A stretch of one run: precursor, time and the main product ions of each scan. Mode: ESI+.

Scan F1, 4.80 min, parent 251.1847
81.0700[3]
99.0804[12]
101.0961[5]
115.0753[5]
117.0910[100]
135.1014[3]
175.1329[13]
193.1435[4]
233.1750[2]
251.1852[17]

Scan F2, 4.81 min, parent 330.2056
84.0808[9]
102.0913[28]
107.0491[2]
111.0861[1]
135.0804[20]
178.1229[1]
196.1331[1]
241.1223[1]
267.1376[8]
312.1953[1]
330.2061[100]

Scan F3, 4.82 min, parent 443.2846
75.0442[7]
81.0700[19]
83.0492[100]
85.0648[7]
87.0441[26]
99.0440[10]
101.0597[17]
109.0647[7]
111.0804[3]
115.0753[4]
127.0753[45]
129.0909[16]
141.0909[19]
145.0859[3]
157.0860[3]
159.1016[13]
217.1434[5]
443.2849[6]

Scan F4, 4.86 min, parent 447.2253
99.0803[3]
101.0963[3]
115.0753[4]
117.0910[27]
120.9953[26]
139.0060[100]
157.0166[12]
175.1330[5]
179.0371[5]
195.0324[2]
197.0477[29]
204.1013[2]
216.1490[2]
255.0891[4]

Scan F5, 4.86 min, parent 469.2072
178.9981[2]
197.1148[10]
215.1256[4]
216.1491[6]
255.1565[24]
273.1667[4]
295.1879[3]
313.1978[25]
329.1930[3]
331.2088[28]
335.1129[2]
353.1239[3]
371.2404[44]
393.1553[9]
411.1653[2]
431.2910[2]
451.1987[4]
469.2077[100]

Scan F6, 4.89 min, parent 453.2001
139.0061[2]
147.0474[3]
191.0588[2]
203.0588[6]
243.0900[7]
261.1004[7]
291.1111[7]
301.1319[5]
309.1210[3]
331.1423[2]
349.1534[11]
389.1871[2]
405.1796[3]
407.1953[100]

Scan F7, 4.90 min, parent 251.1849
99.0804[7]
115.0752[8]
117.0910[100]
135.1016[3]
175.0427[3]
175.1329[13]
233.1749[2]
235.1571[2]
251.1854[14]

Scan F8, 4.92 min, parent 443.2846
75.0443[16]
81.0700[19]
83.0493[100]
85.0649[9]
87.0441[28]
89.0597[43]
99.0440[10]
99.0804[19]
101.0597[17]
115.0754[7]
117.0909[5]
127.0753[39]
129.0910[13]
133.0859[37]
141.0909[21]
159.1016[13]
177.1125[10]
443.2842[11]

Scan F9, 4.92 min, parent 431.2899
83.0493[3]
84.0808[8]
86.0966[2]
101.0708[1]
102.0913[36]
103.0390[1]
127.0752[1]
170.1070[1]
173.0959[2]
173.1286[11]
201.1234[6]
204.1018[1]
231.1702[6]
255.1568[2]
368.2220[1]
413.2798[1]
431.2905[100]

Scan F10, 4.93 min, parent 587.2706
83.0492[3]
297.1666[1]
315.1776[3]
355.2094[3]
373.2197[10]
391.2299[3]
413.2507[4]
431.2614[23]
447.2565[3]
449.2719[19]
453.1756[2]
471.2918[1]
489.3030[37]
511.2171[4]
529.2264[1]
542.1918[1]
569.2608[2]
587.2704[100]

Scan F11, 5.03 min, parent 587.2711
83.0492[4]
227.1255[2]
315.1782[4]
333.1874[4]
355.2093[4]
373.2195[13]
391.2295[2]
413.2508[4]
431.2614[25]
449.2722[19]
453.1756[3]
489.3031[36]
511.2193[4]
529.2283[2]
541.1818[3]
542.1859[47]
569.2590[2]
587.2695[100]

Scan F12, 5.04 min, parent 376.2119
84.0808[11]
102.0913[20]
107.0490[16]
133.0646[1]
145.0647[12]
181.0858[4]
265.1220[1]
358.2008[1]
376.2117[100]

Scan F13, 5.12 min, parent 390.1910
84.0809[11]
102.0913[20]
107.0491[11]
145.0648[11]
149.0595[1]
195.0652[10]
344.1863[1]
372.1820[1]
390.1894[100]

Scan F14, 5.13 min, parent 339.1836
75.0265[13]
81.0700[15]
83.0493[12]
87.0441[10]
91.0212[15]
99.0804[37]
113.0419[14]
115.0753[18]
117.0546[100]
117.0909[59]
129.0367[20]
131.0525[15]
143.1067[32]
147.0474[97]
175.1329[17]
179.0914[11]
205.0894[22]
321.1721[24]

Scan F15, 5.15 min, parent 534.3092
83.0492[3]
115.0754[5]
117.0909[3]
121.0647[6]
127.0753[2]
133.0648[4]
135.0805[2]
149.0598[18]
151.0754[3]
165.0370[2]
167.0704[2]
178.1227[16]
194.1176[100]
516.2986[9]

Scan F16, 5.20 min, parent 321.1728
75.0265[26]
79.0544[17]
87.0262[26]
89.0419[12]
91.0212[30]
97.0649[22]
101.0419[26]
113.0419[71]
113.0592[12]
115.0753[44]
117.0909[100]
129.0368[36]
131.0525[36]
147.0475[79]
175.1327[24]
205.0898[22]
303.1243[13]
321.1736[50]

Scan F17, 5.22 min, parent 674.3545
227.1255[14]
389.2151[5]
479.2287[7]
611.2863[24]
629.2971[100]
674.3613[4]

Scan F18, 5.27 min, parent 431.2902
83.0491[3]
84.0808[7]
100.0756[3]
102.0912[50]
104.9826[3]
131.0490[2]
145.0646[2]
173.0960[8]
196.1329[2]
236.1643[61]
386.2322[2]
413.2801[1]
431.2901[100]

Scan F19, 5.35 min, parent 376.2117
84.0808[6]
100.0756[1]
102.0912[26]
105.0698[1]
107.0490[11]
121.0647[1]
133.0647[4]
145.0647[8]
147.0803[1]
163.0753[1]
181.0857[4]
208.1331[8]
358.2011[2]
376.2117[100]

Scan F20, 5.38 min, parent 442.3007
75.0443[6]
81.0700[16]
83.0492[100]
85.0648[8]
87.0441[20]
99.0440[6]
101.0597[12]
109.0648[6]
113.0597[6]
115.0753[8]
127.0753[47]
129.0909[17]
141.0910[37]
159.1016[10]
217.1434[7]
275.1849[5]
349.2222[5]
425.2746[44]

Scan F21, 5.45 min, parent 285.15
90.9944[3]
93.0101[100]
99.0804[4]
111.0206[2]
115.0753[4]
117.0909[54]
151.0520[58]
169.0625[3]
175.1328[7]
209.0939[6]
285.1458[8]

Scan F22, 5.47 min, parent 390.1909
84.0809[6]
85.0286[1]
101.0598[1]
102.0913[22]
107.0491[7]
133.0647[1]
145.0648[10]
149.0599[1]
195.0652[8]
208.1331[4]
221.0991[1]
251.1060[1]
281.1168[16]
313.1444[1]
326.1754[1]
344.1860[6]
372.1815[3]
390.1910[100]

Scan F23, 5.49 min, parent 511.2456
84.0809[3]
102.0913[15]
203.0590[3]
243.0902[4]
261.1007[3]
291.1111[2]
331.1425[2]
349.1535[6]
389.1852[3]
407.1952[7]
413.2798[7]
431.2904[100]
463.2221[3]
465.2370[68]
511.2470[6]

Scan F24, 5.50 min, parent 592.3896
81.0700[15]
83.0492[8]
87.0441[18]
89.0597[100]
99.0804[22]
127.0754[5]
131.0703[5]
133.0859[91]
141.0907[4]
143.1067[15]
151.0966[4]
177.1123[21]
187.1330[9]
195.1230[4]
231.1591[9]
239.1492[4]
447.3467[8]
575.3649[11]

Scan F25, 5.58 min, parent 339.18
75.0265[5]
91.0212[9]
103.0211[3]
115.0753[4]
117.0910[20]
129.0368[3]
145.0318[9]
147.0474[100]
165.0579[3]
175.1328[3]
205.0894[16]
223.0998[3]
339.1832[3]

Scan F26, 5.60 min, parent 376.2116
84.0808[6]
102.0913[32]
105.0698[3]
107.0490[2]
121.0647[2]
133.0647[23]
135.0804[1]
145.0647[5]
163.0756[1]
208.1331[2]
358.2014[5]
376.2110[100]

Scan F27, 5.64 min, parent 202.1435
79.0543[7]
81.0699[3]
83.0856[11]
93.0698[5]
97.1011[36]
107.0854[31]
109.1011[2]
124.1120[10]
125.0960[51]
135.0803[27]
142.1226[14]
152.1069[10]
153.0909[22]
157.1223[2]
170.1174[100]
171.1013[3]

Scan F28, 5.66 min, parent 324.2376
75.0443[30]
87.0805[2]
91.0389[2]
97.0647[19]
99.0803[6]
101.0960[3]
113.0597[6]
115.0753[89]
117.0909[32]
133.0858[31]
173.1172[12]
175.1328[7]
191.1277[11]
249.1695[3]
307.2108[100]

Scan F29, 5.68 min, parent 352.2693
75.0442[16]
97.0648[6]
99.0804[4]
113.0596[4]
115.0753[23]
117.0910[28]
133.0859[20]
173.1172[7]
175.1329[7]
191.1277[8]
249.1695[3]
307.2109[100]

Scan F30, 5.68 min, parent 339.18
75.0265[5]
91.0212[8]
103.0211[3]
115.0753[2]
117.0909[17]
129.0368[2]
145.0318[15]
147.0474[100]
165.0581[4]
205.0893[14]
263.1305[2]
339.1834[3]

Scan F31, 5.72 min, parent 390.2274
84.0808[1]
88.0757[18]
102.0911[2]
107.0491[2]
135.0804[28]
173.0961[14]
178.0774[1]
193.1014[1]
195.1015[1]
209.1172[15]
221.0961[4]
249.0908[1]
251.1063[6]
281.1170[2]
313.1426[13]
358.2017[3]
372.2177[1]
390.2274[100]

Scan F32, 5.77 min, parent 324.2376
75.0442[15]
97.0647[6]
99.0804[4]
113.0596[3]
115.0753[26]
117.0909[27]
133.0858[18]
173.1172[6]
175.1328[7]
191.1277[6]
249.1695[3]
307.2108[100]

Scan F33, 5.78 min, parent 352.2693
75.0443[13]
83.0492[2]
97.0647[4]
99.0803[3]
113.0597[3]
115.0753[16]
117.0909[20]
133.0859[17]
173.1173[5]
175.1329[4]
191.1277[6]
307.2108[100]
352.2719[2]

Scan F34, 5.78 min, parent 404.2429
84.0808[9]
102.0912[20]
107.0490[1]
135.0803[16]
173.0960[11]
209.1171[7]
386.2327[1]
404.2430[100]

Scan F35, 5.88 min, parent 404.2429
84.0808[10]
102.0913[21]
107.0491[2]
135.0803[15]
145.0647[2]
173.0960[10]
209.0813[1]
209.1171[7]
386.2349[1]
404.2447[100]

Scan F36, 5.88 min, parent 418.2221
84.0807[12]
102.0912[24]
107.0489[1]
135.0802[12]
173.0959[13]
223.0963[18]
372.2169[1]
400.2116[1]
418.2213[100]

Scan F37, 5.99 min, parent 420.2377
84.0808[1]
88.0757[2]
102.0913[6]
107.0490[2]
118.0862[1]
135.0804[29]
139.0060[1]
153.0215[1]
173.0960[2]
191.1066[2]
209.1171[15]
402.2274[1]
420.2391[100]

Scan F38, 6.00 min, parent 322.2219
75.0442[18]
83.0492[5]
87.0440[11]
97.0647[9]
99.0439[2]
101.0596[5]
111.0440[2]
113.0596[13]
115.0753[7]
129.0545[100]
131.0702[23]
171.1013[5]
187.0964[7]
189.1120[45]
247.1537[22]
305.1950[39]
322.2220[9]

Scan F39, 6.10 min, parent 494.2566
75.0265[1]
83.0492[1]
84.0808[7]
91.0213[1]
102.0913[22]
103.0213[1]
135.0804[3]
147.0474[1]
165.0580[11]
173.0961[8]
191.1068[1]
223.0968[1]
250.1025[1]
264.0861[1]
305.1528[1]
420.2199[1]
476.2469[4]
494.2572[100]

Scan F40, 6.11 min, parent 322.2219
75.0442[22]
83.0492[5]
87.0440[14]
95.0490[3]
97.0647[9]
99.0804[2]
101.0596[6]
111.0440[3]
113.0596[16]
115.0752[9]
129.0545[100]
131.0701[27]
171.1014[5]
187.0964[7]
189.1120[49]
247.1537[19]
305.1949[41]
322.2219[15]

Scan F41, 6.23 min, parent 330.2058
84.0808[11]
102.0913[22]
107.0490[2]
133.0647[1]
135.0803[22]
178.1227[1]
196.1333[1]
241.1219[1]
267.1375[9]
312.1946[1]
330.2059[100]

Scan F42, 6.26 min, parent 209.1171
95.0490[2]
107.0491[15]
135.0803[100]
209.1172[14]

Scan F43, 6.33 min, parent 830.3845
83.0492[3]
104.9827[2]
105.0698[2]
121.0647[7]
127.0753[3]
133.0647[8]
135.0803[4]
149.0597[16]
151.0753[5]
165.0368[2]
178.1226[40]
194.1175[100]
812.3745[7]

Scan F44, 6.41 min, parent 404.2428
84.0808[4]
100.0756[3]
102.0912[42]
107.0490[2]
131.0490[2]
135.0803[2]
145.0646[3]
173.0960[9]
218.1539[1]
236.1643[62]
386.2325[1]
404.2430[100]

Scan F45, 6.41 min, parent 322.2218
75.0443[32]
83.0492[7]
87.0441[18]
95.0491[4]
97.0647[9]
99.0803[3]
101.0597[9]
111.0440[5]
113.0596[25]
115.0753[10]
129.0545[100]
131.0702[34]
171.1015[3]
187.0964[15]
189.1120[56]
247.1538[27]
305.1951[67]
322.2221[16]

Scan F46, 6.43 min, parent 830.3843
83.0492[4]
104.9827[3]
105.0698[4]
121.0646[2]
127.0753[3]
133.0647[10]
135.0803[7]
149.0597[5]
151.0753[8]
165.0367[3]
173.0961[3]
176.1070[3]
178.1226[73]
194.1175[100]
812.3743[9]

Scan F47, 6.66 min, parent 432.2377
84.0808[9]
102.0913[20]
103.0388[2]
107.0490[1]
135.0803[9]
173.0961[12]
177.0909[1]
237.1120[12]
414.2282[1]
432.2380[100]

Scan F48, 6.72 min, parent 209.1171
95.0491[2]
107.0491[15]
135.0803[100]
209.1172[14]

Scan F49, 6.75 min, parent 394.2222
84.0808[2]
102.0913[8]
107.0491[4]
135.0804[51]
145.0647[3]
181.0414[4]
209.1172[100]

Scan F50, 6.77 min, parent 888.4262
83.0492[4]
104.9828[2]
105.0701[2]
121.0648[7]
127.0754[3]
133.0648[8]
135.0804[3]
149.0598[19]
151.0754[4]
167.0702[2]
178.1227[43]
194.1176[100]
870.4163[5]

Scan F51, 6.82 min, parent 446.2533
83.0492[1]
84.0808[9]
102.0913[21]
104.9826[1]
106.9785[1]
117.0545[16]
135.0803[3]
173.0960[9]
178.1226[1]
191.1066[1]
194.1174[2]
195.1205[1]
251.1274[1]
428.2442[1]
446.2535[100]

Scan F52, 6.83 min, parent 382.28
75.0442[29]
87.0440[4]
97.0648[17]
99.0804[13]
101.0960[9]
113.0597[17]
115.0753[78]
117.0909[100]
133.0858[46]
157.1220[4]
173.1172[30]
175.1328[24]
191.1277[21]
231.1592[4]
249.1693[16]
307.2107[9]
329.1941[5]
365.2534[93]

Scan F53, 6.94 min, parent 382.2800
75.0442[30]
87.0441[4]
97.0648[16]
99.0804[13]
101.0961[7]
113.0597[13]
115.0754[70]
117.0910[100]
133.0859[44]
157.1223[4]
173.1172[28]
175.1329[23]
191.1278[20]
231.1591[4]
233.1745[3]
249.1696[16]
307.2108[10]
365.2535[86]

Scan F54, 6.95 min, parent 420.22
83.0492[3]
84.0808[10]
102.0913[20]
107.0490[2]
127.0754[1]
133.0647[1]
135.0803[20]
173.0960[9]
178.1225[2]
208.1334[1]
210.0945[1]
225.0945[3]
266.1205[2]
284.1311[1]
324.1625[1]
342.1726[1]
402.2090[1]
420.2203[100]

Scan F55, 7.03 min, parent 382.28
75.0442[24]
87.0440[5]
97.0648[15]
99.0805[12]
101.0961[6]
113.0597[12]
115.0754[70]
117.0910[100]
133.0859[39]
157.1224[4]
173.0809[3]
173.1173[26]
175.1329[25]
191.1277[18]
233.1748[5]
249.1694[13]
307.2108[9]
365.2535[97]

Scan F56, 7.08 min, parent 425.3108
81.0699[2]
83.0492[4]
97.0648[3]
99.0804[7]
101.0961[4]
115.0754[16]
117.0910[100]
157.1223[3]
175.1329[34]
233.1746[7]
251.1847[2]

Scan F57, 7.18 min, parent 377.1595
91.0541[2]
105.0698[14]
107.0491[5]
119.0855[8]
121.0647[20]
133.0647[100]
135.0803[3]
145.0648[7]
147.0804[2]
149.0597[11]
163.0753[7]
181.0858[4]
191.0701[2]
209.0807[5]

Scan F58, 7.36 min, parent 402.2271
84.0808[13]
91.0541[1]
102.0912[25]
119.0854[1]
147.0802[3]
173.0960[12]
179.0701[1]
207.1014[26]
279.1368[1]
339.1588[1]
384.2166[1]
402.2271[100]

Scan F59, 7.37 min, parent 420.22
84.0808[12]
102.0912[24]
104.9825[1]
107.0490[2]
115.0753[1]
117.0908[2]
133.0647[1]
135.0803[23]
136.9546[2]
173.0960[10]
225.0942[4]
385.1169[1]
402.2094[1]
420.2201[100]

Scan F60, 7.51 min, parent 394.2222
91.0541[4]
119.0491[70]
131.0491[8]
149.0597[16]
161.0961[100]
173.0959[6]
191.1066[24]
209.1172[33]

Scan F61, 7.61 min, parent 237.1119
95.0490[3]
103.0389[31]
107.0491[21]
135.0804[100]
149.0960[2]
237.1120[55]

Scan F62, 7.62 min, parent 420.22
83.0493[1]
84.0808[11]
102.0913[22]
107.0490[1]
115.0753[1]
117.0910[3]
127.0755[1]
133.0649[1]
135.0804[21]
136.9547[2]
173.0961[9]
178.1229[1]
189.0910[7]
225.0943[3]
266.1193[1]
385.1163[1]
402.2113[1]
420.2204[100]

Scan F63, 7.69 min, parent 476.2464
75.0265[3]
83.0492[1]
84.0808[10]
102.0913[23]
135.0803[2]
147.0473[18]
149.0963[1]
173.0960[9]
191.1069[1]
263.1098[1]
305.1530[1]
420.2178[1]
458.2359[2]
476.2463[100]

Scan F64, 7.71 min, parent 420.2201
84.0808[11]
102.0913[21]
107.0490[1]
133.0647[1]
135.0803[20]
173.0961[9]
225.0943[3]
402.2100[1]
420.2203[100]

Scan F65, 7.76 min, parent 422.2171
103.0388[6]
107.0490[4]
135.0803[60]
209.1171[74]
237.1119[100]

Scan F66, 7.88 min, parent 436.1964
103.0388[2]
107.0490[3]
135.0803[29]
223.0964[100]
237.1119[35]

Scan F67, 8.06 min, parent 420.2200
84.0808[10]
102.0913[21]
104.9826[1]
107.0491[2]
115.0753[1]
117.0909[3]
133.0650[1]
135.0804[19]
136.9548[3]
173.0961[8]
175.1327[1]
189.0913[1]
193.1434[1]
225.0944[3]
237.1124[1]
385.1178[1]
402.2080[1]
420.2204[100]

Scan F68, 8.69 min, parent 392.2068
135.0804[13]
147.0805[4]
207.1017[100]
209.1172[23]

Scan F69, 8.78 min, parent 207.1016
91.0542[11]
105.0697[1]
107.0491[1]
115.0542[2]
117.0698[2]
119.0855[14]
121.0649[1]
129.0698[1]
132.0569[1]
134.0725[1]
135.0803[2]
145.0759[2]
147.0804[27]
149.0962[1]
179.0703[7]
207.1016[100]

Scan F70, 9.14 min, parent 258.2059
81.0700[10]
83.0856[7]
93.0699[4]
95.0855[8]
97.0648[3]
97.1011[6]
107.0855[8]
111.0803[3]
121.1011[6]
131.0854[2]
163.1481[22]
173.1324[9]
180.1746[25]
181.1586[11]
191.1430[2]
198.1851[5]
208.1694[6]
226.1802[100]

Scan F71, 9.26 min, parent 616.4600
81.0700[34]
83.0492[43]
85.0648[39]
87.0441[16]
97.0648[17]
99.0804[100]
101.0596[13]
104.9827[21]
115.0753[31]
117.0909[49]
127.0753[16]
127.1117[22]
143.1066[17]
155.1066[26]
157.1224[45]
175.1329[21]
215.1642[30]
447.3470[19]

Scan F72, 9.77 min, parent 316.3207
81.0700[1]
85.1012[2]
88.0757[14]
95.0854[1]
106.0862[31]
109.1011[1]
121.1010[2]
123.1169[1]
125.0962[2]
203.1797[6]
221.1897[1]
298.2520[1]
298.3085[2]
316.3204[100]

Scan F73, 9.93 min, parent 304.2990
91.0542[32]
205.1221[1]
212.2372[20]
213.1491[1]
304.2991[100]

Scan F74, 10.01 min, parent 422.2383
101.0597[100]
129.0182[14]
185.0808[11]

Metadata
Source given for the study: environmental samples
Acquired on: Q Exactive
Preparation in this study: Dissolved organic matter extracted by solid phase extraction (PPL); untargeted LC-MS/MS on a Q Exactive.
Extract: solid phase extraction PPL
Setting: coral reef incubation experiment
Material: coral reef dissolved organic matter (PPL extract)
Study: Coral reef DOM - REACTOME Hawaii 2017
Keywords: Coral, Incubation, Marine DOM
